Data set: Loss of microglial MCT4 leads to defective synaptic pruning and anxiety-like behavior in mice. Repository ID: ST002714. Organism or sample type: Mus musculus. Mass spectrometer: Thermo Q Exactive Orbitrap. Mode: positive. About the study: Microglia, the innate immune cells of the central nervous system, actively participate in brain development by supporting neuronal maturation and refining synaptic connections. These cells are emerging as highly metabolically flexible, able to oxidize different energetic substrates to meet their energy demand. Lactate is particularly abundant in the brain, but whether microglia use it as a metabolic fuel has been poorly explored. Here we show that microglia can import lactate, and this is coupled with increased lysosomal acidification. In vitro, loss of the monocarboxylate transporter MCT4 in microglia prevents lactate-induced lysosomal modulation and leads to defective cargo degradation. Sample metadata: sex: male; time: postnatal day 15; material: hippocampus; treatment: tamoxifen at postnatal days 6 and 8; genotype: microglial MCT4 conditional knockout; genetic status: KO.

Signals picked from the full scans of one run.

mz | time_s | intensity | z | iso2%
111.055 | 281 | 3.5e4 | - | -
132.066 | 281 | 3.4e4 | - | -
123.044 | 281 | 2.7e4 | - | -
113.960 | 281 | 1.2e5 | - | -
183.986 | 281 | 9.6e4 | - | -
143.959 | 281 | 5.4e4 | - | -
112.520 | 281 | 4.1e4 | - | -
189.980 | 281 | 3.0e4 | - | -
135.117 | 281 | 2.9e4 | - | -
224.949 | 281 | 2.8e4 | - | -
90.009 | 282 | 1.5e5 | - | -
154.984 | 282 | 9.3e4 | - | -
195.138 | 282 | 4.2e4 | - | -
97.008 | 282 | 3.3e4 | - | -
163.940 | 282 | 3.2e4 | - | -
112.972 | 282 | 2.2e4 | - | -
110.017 | 282 | 9.6e4 | - | -
80.016 | 282 | 3.8e4 | - | -
155.070 | 282 | 3.1e4 | - | -
117.970 | 282 | 3.2e4 | - | -
165.983 | 282 | 2.9e4 | - | -
228.232 | 282 | 2.8e4 | - | -
138.991 | 282 | 2.6e4 | - | -
181.123 | 283 | 4.0e4 | - | -
193.122 | 283 | 2.2e4 | - | -
184.970 | 283 | 4.3e4 | - | -
104.532 | 283 | 3.5e4 | - | -
287.980 | 283 | 2.9e4 | - | -
186.118 | 283 | 2.4e4 | - | -
90.008 | 283 | 1.6e5 | - | -
79.517 | 283 | 3.5e4 | - | -
83.022 | 283 | 3.5e4 | - | -
140.982 | 283 | 3.3e4 | - | -
260.924 | 283 | 3.2e4 | - | -
199.169 | 283 | 3.1e4 | - | -
156.995 | 283 | 3.1e4 | - | -
151.983 | 284 | 3.4e4 | - | -
181.084 | 284 | 3.4e4 | - | -
136.076 | 284 | 3.3e4 | - | -
100.529 | 284 | 2.7e4 | - | -
